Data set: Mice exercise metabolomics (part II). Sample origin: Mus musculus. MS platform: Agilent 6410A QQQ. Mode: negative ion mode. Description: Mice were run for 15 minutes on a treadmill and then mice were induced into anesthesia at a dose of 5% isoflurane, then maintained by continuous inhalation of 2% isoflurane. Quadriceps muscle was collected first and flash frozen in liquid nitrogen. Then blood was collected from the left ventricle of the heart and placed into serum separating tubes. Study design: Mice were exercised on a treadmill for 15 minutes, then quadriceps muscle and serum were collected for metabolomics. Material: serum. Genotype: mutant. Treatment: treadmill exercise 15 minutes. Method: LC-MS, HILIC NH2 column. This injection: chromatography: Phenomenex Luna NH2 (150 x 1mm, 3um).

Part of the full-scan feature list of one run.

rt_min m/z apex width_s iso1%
3.42 527.394 1.9e3 11 32
3.43 371.125 1.1e3 8 -
3.43 556.249 9.8e2 9 -
3.43 184.019 8.3e2 12 -
3.43 485.135 8.1e2 9 -
3.45 280.984 1.6e3 24 -
3.45 563.369 1.5e3 12 -
3.45 417.072 1.2e3 23 30
3.45 513.384 9.3e2 9 -
3.47 242.079 1.4e3 36 -
3.47 151.060 1.1e3 20 -
3.47 165.078 1.0e3 44 -
3.47 388.251 9.1e2 13 -
3.47 549.353 7.9e2 10 -
3.47 211.065 7.9e2 20 -
3.48 312.294 1.3e3 4 -
3.48 260.073 1.0e3 27 -
3.48 549.359 9.1e2 9 -
3.50 219.042 9.5e2 19 -
3.52 535.340 3.5e3 12 30
3.52 325.310 1.5e3 7 -
3.52 275.170 1.1e3 9 -
3.55 967.516 2.2e3 20 64
3.55 323.170 1.6e3 9 -
3.55 983.487 1.1e3 19 55
3.55 362.238 1.0e3 13 -
3.55 85.030 9.6e2 40 -
3.55 494.966 9.5e2 7 -
3.55 338.312 8.9e2 6 -
3.55 225.081 8.7e2 23 -
3.57 369.302 1.7e3 13 -
3.57 215.165 1.1e3 18 -
3.57 313.238 1.1e3 11 -
3.57 357.277 1.0e3 11 28
3.58 355.269 2.0e3 13 32
3.60 333.277 1.3e3 13 -
3.60 923.559 1.0e3 19 -
3.60 985.487 9.9e2 15 51
3.60 243.069 9.3e2 5 -
3.62 485.347 2.0e3 16 -
3.62 283.137 9.9e2 13 -
3.63 113.025 3.0e3 51 -
3.65 899.565 2.5e3 21 56
3.65 364.214 1.8e3 14 -
3.67 177.043 9.9e2 79 -
3.67 209.073 8.0e2 17 -
3.68 176.046 2.1e3 136 -
3.68 309.157 1.3e3 13 -
3.68 299.257 1.2e3 20 -
3.68 507.302 1.0e3 8 -
3.68 367.231 1.0e3 15 -
3.70 280.986 9.2e2 14 -
3.72 908.538 3.5e3 20 -
3.72 286.104 9.0e2 36 -
3.73 310.153 1.4e3 7 -
3.73 897.550 1.4e3 22 54
3.73 895.535 1.3e3 16 61
3.73 901.570 8.2e2 17 52
3.73 471.335 8.2e2 15 -
3.75 295.265 2.3e3 14 29
3.75 319.240 1.7e3 14 -
3.77 944.513 3.0e3 36 -
3.77 463.323 1.2e3 6 33
3.78 945.513 3.2e3 36 44
3.78 181.072 3.0e3 66 -
3.78 905.518 9.2e2 20 65
3.80 341.212 1.5e3 11 -
3.80 379.250 1.2e3 17 -
3.82 959.483 2.0e3 35 58
3.82 316.234 8.7e2 10 -
3.83 317.226 3.1e3 14 23
3.83 121.031 2.7e3 15 -
3.83 235.182 1.9e3 27 -
3.83 71.015 1.2e3 48 -
3.85 461.311 1.9e3 10 31
3.85 249.151 1.5e3 7 -
3.85 171.103 1.1e3 10 -
3.85 457.318 8.3e2 10 -
3.85 337.200 8.0e2 5 -
3.85 180.060 7.8e2 13 -
3.87 855.504 1.9e3 11 60
3.87 895.518 1.0e3 16 -
3.87 627.498 8.1e2 12 -
3.88 961.487 1.6e3 34 -
3.88 377.233 1.6e3 15 41
3.88 280.983 1.0e3 25 -
3.88 875.539 9.3e2 13 -
3.88 271.086 8.8e2 21 -
3.88 847.537 8.5e2 10 85
3.88 941.498 8.1e2 17 46
3.88 241.073 7.8e2 10 -
3.90 849.550 1.7e3 11 48
3.92 831.503 2.6e3 14 -
3.92 271.229 1.9e3 10 -
3.92 218.035 1.8e3 26 -
3.92 459.296 1.2e3 15 -
3.92 375.222 9.4e2 12 -
3.92 199.806 8.7e2 25 -
3.93 901.549 1.8e3 18 51
3.93 840.546 1.1e3 14 49
3.93 280.387 9.7e2 6 -
3.93 219.044 9.2e2 21 -
3.95 201.022 3.0e3 10 -
3.95 197.808 1.6e3 29 -
3.95 821.525 1.5e3 15 67
3.95 261.055 1.2e3 8 -
3.97 435.296 2.9e3 11 29
3.97 821.521 1.7e3 13 60
3.97 249.037 1.6e3 21 -
3.97 161.046 1.5e3 43 -
3.97 101.025 1.3e3 46 -
3.97 143.036 1.3e3 43 -
3.97 444.973 1.0e3 23 -
3.98 807.504 3.1e3 15 51
3.98 832.506 1.4e3 16 -
4.00 917.538 1.0e3 16 -
4.00 394.976 1.0e3 15 -
4.02 275.203 8.4e2 17 -
4.03 280.985 1.1e3 19 -
4.05 278.221 2.8e3 16 -
4.07 417.073 9.4e2 29 -
4.08 369.118 2.8e3 22 -
4.08 136.892 8.4e2 42 -
4.10 297.245 3.0e3 25 -
4.10 312.139 8.9e2 15 -
4.13 124.008 1.1e3 36 -
4.15 343.228 2.0e3 22 31
4.17 249.035 1.8e3 31 -
4.17 244.985 7.9e2 13 -
4.17 167.041 7.8e2 10 -
4.18 251.202 2.2e3 16 25
4.18 195.139 1.3e3 10 -
4.18 556.278 1.1e3 16 -
4.18 557.286 1.1e3 16 -
4.18 225.085 8.9e2 19 -
4.20 239.200 9.3e2 15 -
4.22 240.133 1.1e3 10 -
4.22 345.245 8.4e2 8 -
4.22 692.317 7.9e2 8 -
4.23 555.274 2.4e3 20 42
4.23 899.314 1.4e3 70 36
4.25 395.292 2.4e3 19 26
4.28 181.074 1.1e3 5 -
4.28 146.002 9.9e2 65 -
4.32 509.288 3.4e3 20 -
4.32 355.068 1.2e3 65 -
4.32 242.224 8.4e2 13 -
4.32 300.094 8.3e2 25 -
4.33 762.508 1.2e3 70 -
4.33 791.542 1.1e3 95 -
4.33 746.514 9.6e2 69 -
4.35 342.135 2.4e3 79 -
4.35 195.140 1.6e3 15 -
4.37 507.273 1.9e3 20 -
4.37 399.115 1.4e3 26 -
4.37 243.062 1.0e3 20 -
4.37 510.289 8.6e2 23 -
4.38 319.228 2.3e3 21 23
4.38 896.320 2.1e3 69 -
4.38 225.186 1.5e3 17 -
4.42 879.345 1.1e3 49 -
4.43 790.539 2.5e3 81 -
4.45 90.046 1.1e3 53 -
4.47 172.992 2.7e3 9 -
4.47 132.068 1.7e3 43 -
4.47 197.807 9.8e2 18 -
4.48 483.273 1.7e3 22 33
4.48 269.223 1.6e3 13 -
4.48 399.113 1.1e3 26 -
4.48 317.213 8.0e2 10 -
4.50 213.186 3.5e3 21 16
4.50 269.217 2.0e3 9 -
4.52 473.181 1.1e3 14 -
4.52 228.077 1.0e3 10 -
4.52 317.210 7.9e2 14 -
4.53 321.046 2.1e3 13 -
4.55 168.036 3.4e3 60 -
4.55 1149.559 1.0e3 36 -
4.58 299.258 1.8e3 19 33
4.58 146.000 1.3e3 10 -
4.60 378.088 1.2e3 20 -
4.65 125.019 1.3e3 34 -
4.65 295.228 1.1e3 21 -
4.65 284.267 1.1e3 36 -
4.67 297.109 3.4e3 46 -
4.67 239.076 1.7e3 14 -
4.68 1083.525 2.6e3 36 -
4.68 97.029 1.4e3 55 -
4.68 1179.030 7.9e2 12 43
4.70 692.315 2.0e3 42 -
4.70 1149.057 1.1e3 31 -
4.70 1084.023 8.7e2 36 -
4.70 271.088 8.3e2 11 -
4.72 1085.525 1.1e3 43 -
4.75 1150.058 1.3e3 37 51
4.75 428.178 8.7e2 47 -
4.78 559.248 2.5e3 41 -
4.78 691.320 1.5e3 42 -
4.78 113.055 8.4e2 22 -
4.80 228.081 1.2e3 42 -
4.80 561.246 1.1e3 41 -
4.82 188.987 2.7e3 10 -
4.82 190.018 2.6e3 92 -
4.82 1084.524 1.8e3 36 -
4.82 1150.557 9.1e2 27 -
4.83 213.015 1.7e3 14 -
4.85 241.094 9.1e2 16 -
4.88 284.116 2.3e3 56 -
4.88 172.960 8.6e2 22 -
4.88 560.250 7.8e2 25 -
4.90 473.184 1.4e3 48 -
4.92 898.318 1.6e3 72 -
4.93 117.076 1.1e3 36 -
4.95 285.103 2.8e3 48 -
4.98 212.066 1.9e3 78 -
5.02 292.075 1.9e3 8 -
5.02 271.229 1.0e3 21 -
5.03 267.160 1.0e3 23 -
5.03 136.891 9.2e2 14 -
5.05 185.155 1.9e3 23 -
5.07 281.250 1.1e3 43 -
5.07 144.065 7.8e2 16 -
5.08 458.213 1.6e3 29 -
5.08 327.141 1.4e3 12 -
5.12 203.996 1.6e3 80 -
5.12 327.145 1.2e3 21 -
5.12 380.087 9.7e2 19 -
5.13 236.106 2.0e3 26 -
5.13 261.055 1.4e3 8 -
5.13 367.109 1.0e3 14 -
5.15 239.078 3.4e3 34 -
5.15 221.153 2.1e3 27 -
5.15 198.072 1.8e3 38 -
5.15 554.211 1.1e3 30 -
5.17 220.132 2.8e3 7 -
5.17 280.983 1.1e3 42 -
5.18 136.893 1.1e3 33 -
5.20 220.127 2.8e3 22 -
5.20 147.046 1.9e3 26 -
5.22 152.044 2.4e3 38 -
5.22 387.166 2.4e3 39 -
5.22 94.926 1.4e3 52 -
5.22 488.252 1.0e3 20 -
5.22 216.037 8.0e2 33 -
5.23 165.075 3.5e3 18 -
5.23 488.247 1.1e3 23 -
5.23 180.060 9.5e2 27 -
5.23 367.103 8.9e2 9 -
5.25 88.127 1.4e3 12 -
5.25 138.020 1.3e3 21 -
5.27 134.895 2.4e3 71 16
5.27 92.929 2.3e3 44 -
5.27 153.018 1.1e3 5 -
5.28 221.068 1.0e3 16 -
5.28 225.082 7.9e2 18 -
5.30 294.072 1.8e3 17 -
5.30 274.054 1.5e3 23 -
5.30 248.044 1.4e3 16 -
5.32 318.092 8.0e2 16 -
5.35 330.980 1.2e3 57 -
5.35 343.127 8.3e2 38 -
5.37 208.072 1.7e3 53 -
5.37 341.103 1.0e3 19 -
5.40 220.122 2.6e3 20 -
5.43 316.116 3.0e3 44 -
5.43 329.094 1.1e3 26 -
5.43 177.043 1.0e3 31 -
5.45 271.086 1.0e3 42 -
5.45 538.191 9.5e2 34 -
5.45 185.155 9.0e2 20 -
5.45 806.989 7.9e2 59 -
5.48 225.085 7.9e2 10 -
5.52 380.088 1.7e3 44 -
5.52 644.961 7.8e2 43 -
5.53 330.082 9.8e2 20 -
5.55 294.073 1.9e3 30 -
5.55 213.964 1.7e3 14 -
5.55 417.074 1.2e3 70 -
5.55 154.950 1.1e3 15 -
5.55 199.173 9.7e2 8 -
5.57 315.254 2.9e3 27 -
5.57 199.804 1.1e3 16 -
5.57 210.931 9.0e2 18 -
5.58 276.054 1.0e3 9 -
5.58 318.094 9.8e2 16 -
5.58 347.092 7.8e2 30 -
5.60 195.812 1.8e3 57 -
5.62 888.575 1.9e3 22 -
5.62 907.533 8.8e2 21 -
5.63 248.043 1.9e3 32 -
5.65 872.638 3.1e3 26 -
5.65 274.055 1.8e3 34 -
5.65 345.091 1.6e3 54 -
5.65 195.810 1.6e3 13 -
5.65 435.043 9.9e2 6 -
5.67 1180.740 2.5e3 57 -
5.67 197.808 2.0e3 55 -
5.67 911.561 9.4e2 31 77
5.68 908.538 1.9e3 12 -
5.68 906.531 1.4e3 21 -
5.68 325.021 9.5e2 10 -
5.68 316.255 7.9e2 8 -
5.70 176.046 2.3e3 111 -
5.70 115.077 1.9e3 33 -
5.70 351.229 1.7e3 14 -
5.70 873.642 1.7e3 26 -
5.70 217.029 1.3e3 9 -
5.70 889.580 9.6e2 23 -
5.70 265.147 8.5e2 21 -
5.70 305.066 8.2e2 21 -
5.72 910.549 1.1e3 11 -
5.72 1181.745 1.1e3 55 -
5.72 329.092 8.6e2 13 -
5.72 858.613 8.0e2 14 -
5.73 230.988 1.6e3 127 -
5.73 339.035 1.5e3 34 -
5.73 171.008 1.4e3 23 -
5.73 341.107 7.9e2 18 -
5.75 188.021 2.1e3 17 -
5.77 124.993 2.5e3 33 -
5.77 208.936 1.7e3 32 -
5.77 199.009 1.5e3 19 -
5.77 173.118 1.3e3 19 -
5.77 194.906 8.3e2 27 -
5.77 225.082 8.3e2 11 -
5.78 863.562 1.6e3 22 -
5.78 199.805 1.0e3 11 -
5.78 341.031 8.4e2 12 -
5.80 870.622 1.3e3 22 -
5.82 864.574 1.5e3 23 -
5.82 196.077 1.4e3 17 -
5.83 866.585 9.1e2 26 -
5.83 887.563 8.3e2 15 -
5.85 878.499 2.7e3 23 61
5.85 862.560 2.4e3 26 -
5.85 185.030 1.2e3 7 -
5.85 494.969 8.3e2 58 -
5.87 844.607 2.1e3 26 72
5.88 860.546 2.1e3 22 -
5.90 988.583 1.2e3 42 -
5.90 325.023 1.0e3 12 -
5.90 177.042 9.4e2 23 -
5.92 158.127 3.6e3 27 -
5.93 861.547 1.2e3 21 -
5.93 121.029 8.7e2 8 -
5.95 842.587 1.4e3 37 -
5.95 444.973 8.3e2 86 -
5.95 152.040 8.0e2 12 -
5.97 280.986 1.4e3 33 -
5.97 594.963 8.0e2 111 -
5.98 987.582 1.9e3 41 -
5.98 858.526 1.9e3 29 -
5.98 188.018 1.1e3 20 -
6.00 212.003 2.8e3 13 12
6.00 854.498 2.5e3 27 67
6.02 908.462 2.2e3 27 48
6.03 840.566 2.1e3 28 37
6.03 748.503 1.1e3 27 -
6.05 872.486 1.4e3 28 57
6.05 896.502 1.1e3 30 -
6.07 235.182 1.5e3 39 -
6.07 242.082 1.2e3 4 -
6.07 121.031 1.2e3 35 -
6.07 859.530 9.0e2 22 -
6.07 416.757 8.4e2 14 56
6.10 747.498 2.3e3 23 -
6.10 806.990 1.0e3 33 -
6.10 129.056 8.1e2 6 -
6.12 910.467 1.5e3 28 -
6.15 895.495 1.6e3 32 -
6.15 843.593 8.6e2 31 -
6.17 171.012 2.1e3 12 -
6.17 852.482 1.3e3 10 48
6.17 914.470 1.2e3 31 -
6.18 271.088 1.3e3 44 -
6.20 280.984 1.2e3 36 -
6.20 242.078 9.9e2 4 -
6.20 199.807 9.0e2 7 -
6.22 131.058 1.4e3 49 -
6.23 285.102 3.6e3 96 -
6.25 816.569 2.3e3 19 50
6.25 645.303 1.5e3 18 -
6.27 822.527 2.1e3 15 42
6.27 207.012 8.7e2 12 -
6.30 792.518 1.9e3 20 -
6.30 870.495 9.5e2 18 55
6.30 802.563 8.0e2 14 55
6.32 82.955 2.6e3 11 -
6.32 868.486 1.0e3 27 -
6.33 828.483 1.6e3 15 61
6.33 772.546 1.5e3 18 58
6.33 128.036 1.1e3 28 -
6.33 144.109 8.6e2 24 -
6.33 818.541 7.9e2 11 -
6.33 209.073 7.9e2 7 -
6.35 864.464 1.5e3 16 71
6.37 643.289 3.3e3 16 -
6.37 121.031 1.1e3 28 -
6.37 159.104 9.1e2 5 -
6.37 136.893 8.5e2 27 -
